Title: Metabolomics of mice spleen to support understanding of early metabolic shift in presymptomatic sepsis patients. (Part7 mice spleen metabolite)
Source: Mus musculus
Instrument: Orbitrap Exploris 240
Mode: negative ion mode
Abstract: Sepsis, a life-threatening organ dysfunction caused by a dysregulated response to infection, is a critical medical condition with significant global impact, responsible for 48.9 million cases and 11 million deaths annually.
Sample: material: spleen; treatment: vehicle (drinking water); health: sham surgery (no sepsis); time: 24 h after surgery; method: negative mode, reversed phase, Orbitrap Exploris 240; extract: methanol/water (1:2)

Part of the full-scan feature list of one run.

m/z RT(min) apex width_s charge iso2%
355.015 5.43 5.1e4 3 - -
696.297 5.45 1.5e5 3 1 -
233.097 5.45 1.3e5 3 - -
412.933 5.45 1.2e5 2 - -
410.936 5.45 1.0e5 3 - -
745.375 5.45 1.0e5 3 - -
381.155 5.45 7.7e4 3 - -
144.923 5.45 6.5e4 9 - -
359.958 5.45 6.3e4 3 - -
393.022 5.45 6.2e4 3 - -
397.966 5.45 6.1e4 3 - -
407.995 5.45 5.4e4 3 - -
286.071 5.46 4.2e5 3 1 34
443.263 5.46 3.5e5 3 1 -
489.268 5.46 3.1e5 3 1 -
316.188 5.46 2.9e5 4 1 -
479.239 5.46 2.5e5 3 - -
364.087 5.46 2.1e5 3 1 -
450.149 5.46 1.4e5 3 - -
341.084 5.46 1.3e5 3 - -
506.258 5.46 1.2e5 3 - -
297.058 5.46 1.1e5 3 - -
718.380 5.46 1.0e5 3 1 -
274.141 5.46 9.3e4 3 - -
481.236 5.46 9.1e4 3 - -
481.079 5.46 8.1e4 3 - -
471.051 5.46 7.7e4 3 - -
461.022 5.46 6.8e4 3 - -
673.353 5.46 6.7e4 3 - -
557.256 5.46 5.8e4 3 - -
366.064 5.46 5.8e4 3 - -
459.171 5.46 5.3e4 3 - -
408.094 5.46 5.2e4 3 - -
213.088 5.47 3.2e5 3 - -
245.114 5.47 2.8e5 3 - -
379.024 5.47 2.1e5 3 - -
378.016 5.47 2.0e5 3 - -
367.987 5.47 1.3e5 3 1 30
258.146 5.47 1.2e5 3 - -
403.963 5.47 1.1e5 3 - -
357.214 5.47 8.8e4 3 - -
405.960 5.47 6.8e4 3 - -
347.086 5.47 5.9e4 3 - -
390.037 5.47 5.7e4 3 - -
478.949 5.47 5.1e4 3 - -
381.024 5.47 5.1e4 3 - -
180.900 5.48 2.2e5 9 - -
359.183 5.48 1.7e5 3 - -
153.900 5.48 6.4e4 3 - -
163.929 5.48 5.4e4 8 - -
149.887 5.48 5.3e4 9 - -
681.296 5.49 1.0e5 3 - -
272.125 5.50 1.5e5 3 - -
744.390 5.50 1.3e5 3 - -
416.252 5.50 1.3e5 3 - -
475.983 5.50 1.1e5 3 - -
340.128 5.50 1.0e5 3 - -
307.016 5.50 9.8e4 2 - -
273.055 5.50 9.7e4 3 - -
490.174 5.51 3.5e5 3 - -
308.024 5.51 2.8e5 3 - -
503.101 5.51 1.8e5 3 - -
399.083 5.51 1.8e5 5 - -
352.100 5.51 1.7e5 3 - -
297.995 5.51 1.5e5 3 - -
706.905 5.51 1.4e5 4 2 -
463.982 5.51 1.0e5 3 - -
384.010 5.51 9.7e4 3 - -
130.944 5.51 9.1e4 9 - -
443.162 5.51 9.0e4 3 - -
180.034 5.51 8.9e4 5 - -
310.021 5.51 8.1e4 3 - -
638.363 5.51 8.1e4 3 - -
511.134 5.51 7.9e4 3 - -
558.161 5.51 7.7e4 3 - -
299.992 5.51 7.1e4 3 - -
203.087 5.51 5.9e4 7 - -
360.178 5.51 5.1e4 4 - -
125.036 5.52 3.5e5 3 - -
459.210 5.52 2.8e5 3 - -
242.080 5.52 2.2e5 3 - -
129.019 5.52 1.7e5 3 - -
162.982 5.52 1.7e5 8 - -
116.929 5.52 1.6e5 15 - -
382.011 5.52 1.6e5 3 - -
405.073 5.52 1.5e5 4 - -
213.124 5.52 1.3e5 26 - -
300.066 5.52 1.3e5 3 - -
171.116 5.52 1.1e5 3 - -
154.089 5.52 1.1e5 3 - -
447.177 5.52 1.0e5 3 - -
608.039 5.52 8.9e4 3 - -
455.215 5.52 8.8e4 4 - -
199.007 5.52 8.7e4 5 - -
591.107 5.52 8.5e4 3 - -
467.124 5.52 7.1e4 4 - -
302.080 5.52 7.1e4 3 - -
512.123 5.52 6.8e4 3 - -
110.976 5.52 6.7e4 5 - -
321.067 5.52 5.8e4 5 - -
240.110 5.52 5.4e4 3 - -
536.085 5.53 4.2e5 3 1 -
572.062 5.53 2.7e5 3 1 32
329.057 5.53 2.6e5 3 - -
267.080 5.53 2.3e5 4 - -
553.137 5.53 2.0e5 3 - -
157.872 5.53 1.4e5 11 - -
486.938 5.53 1.3e5 3 - -
341.008 5.53 9.9e4 3 - -
331.115 5.53 9.1e4 4 - -
266.083 5.53 7.4e4 4 - -
401.925 5.53 7.3e4 3 - -
151.051 5.53 7.1e4 3 - -
398.087 5.53 5.5e4 4 - -
332.183 5.54 7.5e4 3 - -
89.024 5.55 3.8e5 94 - -
482.123 5.55 2.2e5 3 1 -
371.267 5.55 2.0e5 3 - -
274.141 5.55 2.0e5 3 - -
495.050 5.55 1.9e5 2 - -
459.073 5.55 9.2e4 2 - -
723.309 5.55 7.0e4 4 - -
633.210 5.55 6.2e4 5 - -
453.170 5.55 6.0e4 3 - -
301.152 5.55 5.7e4 5 - -
419.047 5.57 4.1e5 3 - -
147.045 5.57 3.8e5 3 - -
351.005 5.57 3.3e5 2 - -
375.225 5.57 2.5e5 3 - -
601.197 5.57 1.9e5 3 - -
329.220 5.57 1.9e5 3 - -
497.064 5.57 1.8e5 3 1 -
431.076 5.57 1.5e5 3 - -
232.059 5.57 1.1e5 3 - -
318.167 5.57 1.1e5 3 - -
294.030 5.57 8.4e4 3 - -
308.007 5.57 7.6e4 4 - -
575.006 5.57 7.4e4 3 - -
420.034 5.57 7.1e4 3 - -
266.012 5.57 6.2e4 3 - -
191.020 5.57 6.0e4 7 - -
384.078 5.58 4.0e5 3 1 -
265.004 5.58 3.9e5 4 - -
713.223 5.58 3.6e5 3 - -
289.945 5.58 3.3e5 4 1 68
244.130 5.58 2.7e5 3 - -
810.339 5.58 2.7e5 3 1 -
418.039 5.58 2.5e5 3 - -
467.933 5.58 2.4e5 4 1 -
426.073 5.58 2.4e5 3 1 -
542.061 5.58 2.3e5 3 1 -
302.172 5.58 1.6e5 3 - -
318.010 5.58 1.4e5 3 - -
388.199 5.58 1.3e5 3 - -
496.055 5.58 1.2e5 4 - -
472.077 5.58 9.4e4 3 - -
304.134 5.58 9.2e4 3 - -
254.976 5.58 8.0e4 4 - -
280.041 5.58 7.4e4 3 - -
253.968 5.58 7.1e4 4 - -
587.006 5.58 6.6e4 3 - -
395.170 5.58 6.1e4 3 - -
245.097 5.58 6.0e4 21 - -
374.049 5.58 5.8e4 3 - -
421.927 5.58 5.7e4 3 - -
282.007 5.58 5.5e4 3 - -
315.167 5.58 5.1e4 2 - -
676.188 5.59 3.9e5 3 - -
501.080 5.59 3.5e5 3 1 35
361.105 5.59 2.8e5 3 - -
302.136 5.59 1.9e5 3 - -
337.008 5.59 1.4e5 3 - -
347.037 5.59 1.3e5 3 - -
359.194 5.59 1.3e5 3 - -
584.121 5.59 1.1e5 3 - -
315.100 5.59 1.1e5 3 - -
455.933 5.59 1.1e5 5 - -
377.989 5.59 1.0e5 4 - -
312.951 5.59 9.8e4 3 - -
367.960 5.59 7.3e4 4 - -
322.980 5.59 7.0e4 4 - -
473.186 5.59 5.9e4 3 - -
326.993 5.59 5.2e4 4 - -
553.293 5.60 2.5e5 3 2 -
371.977 5.60 1.8e5 3 - -
373.974 5.60 1.3e5 3 - -
298.966 5.60 1.3e5 4 - -
600.372 5.60 1.0e5 2 - -
354.999 5.60 8.8e4 5 - -
845.438 5.60 8.4e4 3 - -
372.984 5.60 8.3e4 3 - -
466.242 5.60 6.5e4 3 - -
415.231 5.60 5.7e4 3 - -
471.294 5.60 5.7e4 3 - -
306.999 5.60 5.4e4 5 - -
544.293 5.61 2.3e5 3 - -
322.154 5.61 1.5e5 3 - -
452.192 5.61 1.0e5 3 - -
349.173 5.61 8.3e4 2 - -
339.088 5.61 6.5e4 3 - -
